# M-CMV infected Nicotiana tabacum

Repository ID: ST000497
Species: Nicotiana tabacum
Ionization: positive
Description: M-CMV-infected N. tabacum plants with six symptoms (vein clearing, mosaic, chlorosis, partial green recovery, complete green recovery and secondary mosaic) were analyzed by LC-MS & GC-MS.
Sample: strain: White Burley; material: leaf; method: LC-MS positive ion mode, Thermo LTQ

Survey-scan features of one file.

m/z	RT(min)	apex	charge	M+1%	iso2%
794.5	0.63	4.0e4	-	-	-
381.1	0.63	3.9e4	-	-	-
714.4	0.63	3.2e4	-	-	-
296.9	0.63	3.1e4	-	-	-
426.9	0.63	3.1e4	-	-	-
718.2	0.63	2.9e4	-	-	-
634.9	0.63	2.9e4	-	-	-
630.7	0.63	2.8e4	-	-	-
913.5	0.63	2.7e4	-	-	-
748.6	0.63	2.6e4	-	-	-
864.6	0.63	2.5e4	-	-	-
464.9	0.63	2.4e4	-	-	-
678.1	0.63	2.4e4	-	-	-
658.7	0.63	2.1e4	-	-	-
924.5	0.63	2.0e4	-	-	-
882.5	0.63	1.8e4	-	-	-
910.0	0.63	1.4e4	-	-	-
275.0	0.64	6.9e4	-	-	-
190.9	0.64	6.8e4	-	-	-
358.9	0.64	6.0e4	-	-	-
342.9	0.64	5.9e4	-	-	-
610.7	0.64	5.8e4	-	-	-
702.7	0.64	5.3e4	1	26	-
784.6	0.64	4.6e4	-	-	-
608.2	0.64	4.1e4	-	-	-
510.8	0.64	3.9e4	-	-	-
534.2	0.64	3.9e4	-	-	-
786.0	0.64	3.8e4	-	-	-
868.7	0.64	3.8e4	-	-	-
620.1	0.64	3.7e4	-	-	-
786.7	0.64	3.3e4	1	47	-
594.8	0.64	3.3e4	-	-	-
295.0	0.64	3.2e4	-	-	-
692.7	0.64	2.9e4	-	-	-
872.9	0.64	2.8e4	-	-	-
912.5	0.64	2.8e4	-	-	-
378.8	0.64	2.8e4	-	-	-
622.9	0.64	2.8e4	-	-	-
867.8	0.64	2.6e4	-	-	-
818.3	0.64	2.6e4	-	-	-
580.7	0.64	2.6e4	-	-	-
790.7	0.64	2.5e4	-	-	-
991.5	0.64	2.5e4	-	-	-
762.6	0.64	2.4e4	-	-	-
836.6	0.64	2.3e4	-	-	-
628.1	0.64	2.3e4	-	-	-
824.6	0.64	2.3e4	-	-	-
743.7	0.64	2.3e4	-	-	-
954.4	0.64	2.3e4	-	-	-
863.7	0.64	2.2e4	-	-	-
916.6	0.64	2.0e4	-	-	-
750.7	0.64	2.0e4	-	-	-
670.7	0.64	1.9e4	-	-	-
842.7	0.64	1.9e4	-	-	-
881.3	0.64	1.8e4	-	-	-
585.8	0.64	1.8e4	-	-	-
669.9	0.64	1.8e4	-	-	-
108.9	0.64	1.7e4	-	-	-
920.7	0.64	1.6e4	-	-	-
846.6	0.64	1.6e4	-	-	-
850.8	0.64	1.6e4	-	-	-
833.8	0.64	1.6e4	-	-	-
844.8	0.64	1.6e4	-	-	-
811.9	0.64	1.6e4	-	-	-
930.6	0.64	1.4e4	-	-	-
559.7	0.64	1.2e4	-	-	-
450.8	0.64	7.0e4	-	-	-
522.7	0.64	6.1e4	-	-	-
606.7	0.64	5.7e4	-	-	-
528.7	0.64	5.1e4	-	-	-
354.8	0.64	4.9e4	-	-	-
690.6	0.64	4.8e4	1	32	-
512.7	0.64	4.7e4	-	-	-
776.5	0.64	4.6e4	-	-	-
600.7	0.64	4.2e4	-	-	-
536.7	0.64	4.2e4	-	-	-
694.6	0.64	4.1e4	-	-	-
766.7	0.64	4.1e4	-	-	-
596.5	0.64	4.0e4	-	-	-
368.9	0.64	3.8e4	-	-	-
680.6	0.64	3.7e4	-	-	-
768.6	0.64	3.7e4	-	-	-
684.6	0.64	3.7e4	1	56	-
778.7	0.64	3.7e4	1	34	-
758.7	0.64	3.5e4	-	-	-
700.7	0.64	3.3e4	-	-	-
969.7	0.64	3.1e4	1	52	-
682.6	0.64	3.1e4	1	55	-
674.6	0.64	3.0e4	-	-	-
774.6	0.64	3.0e4	-	-	-
734.8	0.64	3.0e4	-	-	-
584.8	0.64	2.8e4	-	-	-
858.6	0.64	2.8e4	-	-	-
432.9	0.64	2.7e4	-	-	-
625.9	0.64	2.6e4	-	-	-
586.7	0.64	2.4e4	-	-	-
756.2	0.64	2.4e4	-	-	-
500.8	0.64	2.3e4	-	-	-
828.8	0.64	2.3e4	1	81	-
820.6	0.64	2.2e4	-	-	-
989.4	0.64	2.2e4	-	-	-
698.6	0.64	2.2e4	-	-	-
733.7	0.64	2.2e4	-	-	-
932.5	0.64	2.0e4	-	-	-
686.7	0.64	2.0e4	-	-	-
624.7	0.64	2.0e4	-	-	-
938.6	0.64	2.0e4	-	-	-
726.9	0.64	1.9e4	-	-	-
333.0	0.64	1.9e4	-	-	-
960.6	0.64	1.9e4	1	76	-
538.9	0.64	1.9e4	-	-	-
754.7	0.64	1.9e4	-	-	-
576.8	0.64	1.8e4	-	-	-
936.7	0.64	1.8e4	1	65	-
731.7	0.64	1.8e4	-	-	-
906.5	0.64	1.7e4	-	-	-
725.7	0.64	1.7e4	-	-	-
812.7	0.64	1.6e4	-	-	-
770.8	0.64	1.6e4	-	-	-
857.6	0.64	1.6e4	-	-	-
638.0	0.64	1.5e4	-	-	-
994.5	0.64	1.5e4	-	-	-
934.5	0.64	1.4e4	-	-	-
508.0	0.64	1.4e4	-	-	-
814.5	0.64	1.4e4	-	-	-
416.9	0.64	1.3e4	-	-	-
823.5	0.64	1.2e4	-	-	-
99.9	0.65	5.8e4	-	-	-
270.9	0.65	5.7e4	-	-	-
210.0	0.65	5.3e4	-	-	-
211.1	0.65	3.8e4	-	-	-
296.2	0.65	3.5e4	-	-	-
758.3	0.65	3.3e4	-	-	-
222.2	0.65	3.0e4	-	-	-
826.6	0.65	2.8e4	-	-	-
223.1	0.65	2.8e4	-	-	-
760.6	0.65	2.7e4	-	-	-
265.9	0.65	2.5e4	-	-	-
895.5	0.65	2.3e4	-	-	-
492.1	0.65	2.2e4	-	-	-
345.0	0.65	2.0e4	-	-	-
985.6	0.65	1.9e4	1	72	-
941.4	0.65	1.9e4	-	-	-
591.9	0.65	1.8e4	-	-	-
804.7	0.65	1.8e4	-	-	-
557.8	0.65	1.6e4	-	-	-
885.8	0.65	1.5e4	-	-	-
893.6	0.65	1.5e4	-	-	-
494.9	0.65	1.4e4	-	-	-
256.1	0.65	1.4e4	-	-	-
549.9	0.65	1.4e4	-	-	-
173.0	0.66	5.5e4	-	-	-
304.1	0.66	4.2e4	-	-	-
342.0	0.66	1.9e4	-	-	-
265.2	0.66	1.2e4	-	-	-
320.1	0.66	4.0e4	-	-	-
319.1	0.66	1.2e4	-	-	-
152.1	0.67	5.6e4	-	-	-
277.1	0.67	4.3e4	-	-	-
306.3	0.67	3.2e4	-	-	-
276.3	0.67	1.2e4	-	-	-
201.2	0.68	5.2e4	-	-	-
334.1	0.68	4.2e4	-	-	-
290.2	0.68	3.9e4	-	-	-
355.4	0.68	3.5e4	-	-	-
294.8	0.68	2.8e4	-	-	-
221.1	0.68	1.8e4	-	-	-
162.3	0.69	4.4e4	-	-	-
289.3	0.69	1.7e4	-	-	-
251.1	0.69	1.6e4	-	-	-
250.4	0.69	1.5e4	-	-	-
368.1	0.69	1.5e4	-	-	-
233.1	0.69	1.4e4	-	-	-
86.0	0.69	1.3e4	-	-	-
176.1	0.70	7.1e4	-	-	-
350.1	0.70	7.0e4	1	11	6
181.1	0.70	6.8e4	-	-	-
332.0	0.70	4.7e4	-	-	-
220.0	0.70	4.5e4	-	-	-
203.1	0.70	4.3e4	-	-	-
367.4	0.70	2.6e4	-	-	-
141.1	0.70	2.3e4	-	-	-
248.2	0.70	1.8e4	-	-	-
97.0	0.70	1.8e4	-	-	-
328.1	0.70	1.7e4	1	19	-
331.2	0.70	1.6e4	-	-	-
177.1	0.70	5.9e4	-	-	-
195.0	0.70	4.2e4	-	-	-
325.0	0.70	3.4e4	-	-	-
309.2	0.71	6.1e4	-	-	-
153.1	0.71	4.0e4	-	-	-
166.1	0.71	3.2e4	-	-	-
310.2	0.72	3.2e4	1	31	10
192.2	0.72	1.9e4	-	-	-
194.3	0.72	1.5e4	-	-	-
305.1	0.72	1.3e4	-	-	-
179.2	0.73	7.0e4	-	-	-
100.1	0.73	5.1e4	-	-	-
129.0	0.73	4.0e4	-	-	-
146.1	0.73	4.0e4	-	-	-
228.1	0.73	2.5e4	-	-	-
191.1	0.73	5.5e4	-	-	-
132.0	0.73	5.5e4	-	-	-
247.1	0.73	3.6e4	-	-	-
360.2	0.73	3.4e4	1	26	12
125.0	0.73	2.7e4	-	-	-
127.1	0.73	2.3e4	-	-	-
730.2	0.73	1.2e4	1	38	10
373.3	0.74	6.6e4	-	-	-
110.9	0.74	3.9e4	-	-	-
101.0	0.74	3.4e4	-	-	-
110.1	0.74	3.3e4	-	-	-
161.1	0.74	2.7e4	-	-	-
165.1	0.74	2.4e4	-	-	-
372.3	0.74	1.3e4	-	-	-
394.0	0.74	1.7e4	-	-	-
789.7	0.74	1.3e4	-	-	-
150.1	0.75	6.3e4	-	-	-
416.3	0.75	3.1e4	-	-	-
532.2	0.75	1.4e4	1	27	-
285.5	0.75	1.3e4	-	-	-
251.2	0.75	1.3e4	-	-	-
370.2	0.76	5.3e4	-	-	-
308.1	0.76	2.4e4	-	-	-
222.1	0.76	2.3e4	-	-	-
269.1	0.76	2.1e4	-	-	-
439.4	0.76	1.2e4	-	-	-
850.0	0.76	3.4e4	1	26	11
687.7	0.76	1.9e4	1	19	16
144.1	0.79	5.7e4	-	-	-
309.9	0.80	3.2e4	1	18	-
224.2	0.80	2.7e4	-	-	-
274.3	0.80	7.1e4	1	26	12
183.2	0.80	2.8e4	-	-	-
215.1	0.80	2.3e4	-	-	-
401.6	0.81	5.2e4	1	18	-
240.1	0.81	1.7e4	-	-	-
316.2	0.81	1.2e4	1	31	-
244.2	0.82	6.8e4	-	-	-
702.0	0.82	3.5e4	1	30	15
474.9	0.82	3.2e4	1	23	10
677.0	0.83	4.7e4	1	18	-
474.4	0.83	1.8e4	-	-	-
449.4	0.83	1.5e4	-	-	-
277.3	0.84	7.2e4	-	-	-
269.2	0.84	2.2e4	-	-	-
82.2	0.84	1.3e4	-	-	-
154.0	0.84	4.8e4	-	-	-
180.1	0.84	3.8e4	-	-	-
278.5	0.85	3.3e4	-	-	-
306.2	0.85	3.0e4	-	-	-
258.1	0.85	1.3e4	-	-	-
264.2	0.86	4.6e4	-	-	-
247.9	0.86	3.7e4	-	-	-
190.1	0.86	2.9e4	-	-	-
138.1	0.86	2.7e4	-	-	-
265.3	0.86	1.7e4	-	-	-
241.4	0.86	1.5e4	-	-	-
177.1	0.86	1.4e4	-	-	-
162.1	0.87	4.0e4	-	-	-
267.2	0.87	2.7e4	-	-	-
445.2	0.87	1.4e4	1	29	-
166.9	0.88	5.2e4	-	-	-
436.8	0.88	2.6e4	1	27	12
236.1	0.88	1.8e4	-	-	-
379.8	0.88	1.8e4	-	-	-
285.3	0.88	1.7e4	-	-	-
320.0	0.88	1.2e4	-	-	-
133.0	0.89	6.6e4	-	-	-
156.9	0.89	6.3e4	-	-	-
472.7	0.89	3.2e4	1	19	-
325.1	0.89	1.8e4	-	-	-
161.1	0.90	6.5e4	-	-	-
340.2	0.90	6.1e4	-	-	-
206.2	0.90	2.6e4	-	-	-
269.1	0.90	1.8e4	-	-	-
441.1	0.90	1.5e4	-	-	-
456.9	0.90	1.5e4	-	-	-
271.0	0.91	6.4e4	-	-	-
209.0	0.91	5.6e4	-	-	-
269.8	0.91	4.2e4	-	-	-
413.9	0.91	2.6e4	1	30	-
369.0	0.91	2.1e4	-	-	-
208.1	0.91	2.0e4	-	-	-
251.1	0.91	1.3e4	-	-	-
266.1	0.91	1.3e4	-	-	-
293.1	0.91	1.3e4	-	-	-
292.0	0.92	3.8e4	-	-	-
282.2	0.92	2.1e4	-	-	-
522.2	0.92	2.1e4	1	15	-
291.2	0.92	1.3e4	-	-	-
123.3	0.92	3.0e4	-	-	-
132.2	0.93	5.2e4	-	-	-
284.2	0.93	2.0e4	-	-	-
303.2	0.94	3.0e4	-	-	-
212.0	0.94	2.4e4	-	-	-
341.2	0.94	2.4e4	-	-	-
88.0	0.94	3.2e4	-	-	-
236.0	0.94	1.4e4	-	-	-
122.1	0.94	1.4e4	-	-	-
300.1	0.96	2.5e4	-	-	-
487.1	0.96	6.1e4	1	24	4
396.0	0.96	3.8e4	1	9	-
235.0	0.96	3.8e4	-	-	-
191.0	0.96	2.1e4	-	-	-
234.1	0.96	2.1e4	-	-	-
361.1	0.96	1.3e4	-	-	-
220.1	0.97	5.0e4	1	23	-
91.9	0.98	2.3e4	-	-	-
233.2	0.98	1.9e4	-	-	-
253.0	0.98	1.4e4	-	-	-
515.4	0.99	1.3e4	1	41	15
174.1	0.99	4.7e4	-	-	-
346.1	1.00	2.5e4	1	18	15
217.2	1.01	4.2e4	-	-	-
186.1	1.01	3.4e4	-	-	-
245.3	1.01	3.3e4	-	-	-
139.0	1.01	3.3e4	-	-	-
218.2	1.01	1.2e4	-	-	-
219.1	1.01	6.8e4	-	-	-
86.0	1.01	4.3e4	-	-	-
295.4	1.03	1.9e4	-	-	-
176.1	1.03	1.6e4	-	-	-
215.1	1.03	1.3e4	-	-	-
189.2	1.04	2.1e4	-	-	-
705.3	1.04	1.4e4	-	-	-
178.0	1.04	1.3e4	-	-	-
204.2	1.05	4.4e4	-	-	-
192.2	1.05	3.9e4	-	-	-
194.2	1.05	2.5e4	-	-	-
182.0	1.06	5.2e4	-	-	-
238.1	1.06	3.9e4	1	21	-
196.0	1.06	2.2e4	-	-	-
430.0	1.06	1.2e4	-	-	-
164.1	1.07	4.7e4	-	-	-
245.1	1.07	2.9e4	-	-	-
295.8	1.07	1.9e4	-	-	-
281.1	1.07	1.4e4	-	-	-
254.0	1.07	1.3e4	-	-	-
243.0	1.08	4.1e4	-	-	-
448.0	1.08	3.7e4	-	-	-
317.3	1.08	1.4e4	-	-	-
315.0	1.09	1.4e4	-	-	-
426.5	1.09	1.2e4	-	-	-
296.8	1.09	5.1e4	-	-	-
221.9	1.09	4.3e4	-	-	-
427.1	1.09	3.7e4	1	25	7
284.2	1.09	1.7e4	-	-	-
160.1	1.10	3.0e4	-	-	-
316.1	1.10	1.8e4	-	-	-
518.1	1.11	3.8e4	1	25	14
391.2	1.11	4.1e4	-	-	-
609.0	1.11	2.6e4	1	33	-
511.0	1.11	2.2e4	-	-	-
415.0	1.11	1.7e4	-	-	-
393.1	1.11	1.6e4	-	-	-
359.2	1.11	1.3e4	1	25	-
225.9	1.12	6.8e4	-	-	-
430.9	1.12	5.9e4	1	17	9
608.5	1.12	4.7e4	-	-	-
608.0	1.12	2.5e4	-	-	-
107.1	1.12	2.5e4	-	-	-
142.1	1.12	2.5e4	-	-	-
403.1	1.12	2.0e4	1	43	-
663.8	1.12	1.6e4	-	-	-
124.1	1.13	5.6e4	-	-	-
226.1	1.13	3.6e4	-	-	-
175.0	1.13	2.8e4	-	-	-
213.0	1.13	2.5e4	-	-	-
402.4	1.13	2.1e4	-	-	-
225.3	1.13	1.9e4	-	-	-
177.1	1.14	2.4e4	-	-	-
184.1	1.14	1.9e4	-	-	-
220.1	1.14	1.5e4	-	-	-
114.1	1.15	6.7e4	-	-	-
215.2	1.15	4.6e4	1	21	-
160.2	1.15	2.8e4	-	-	-
148.1	1.15	1.9e4	-	-	-
231.2	1.15	1.8e4	-	-	-
341.0	1.16	4.6e4	1	27	-
229.3	1.16	3.6e4	1	21	-
286.3	1.16	2.9e4	-	-	-
314.2	1.16	2.4e4	-	-	-
308.1	1.16	1.4e4	-	-	-
258.2	1.16	1.4e4	-	-	-
344.2	1.16	1.3e4	-	-	-
363.0	1.16	7.0e4	-	-	-
321.9	1.16	3.5e4	-	-	-
283.0	1.16	1.5e4	-	-	-
388.0	1.16	1.4e4	-	-	-
360.1	1.17	6.2e4	-	-	-
589.0	1.17	4.4e4	-	-	-
423.2	1.17	4.0e4	-	-	-
247.0	1.17	1.8e4	-	-	-
638.2	1.17	1.7e4	-	-	-
201.1	1.18	1.2e4	-	-	-
235.2	1.20	5.5e4	-	-	-
227.1	1.20	1.4e4	-	-	-
237.0	1.20	2.6e4	-	-	-
81.0	1.20	1.6e4	-	-	-
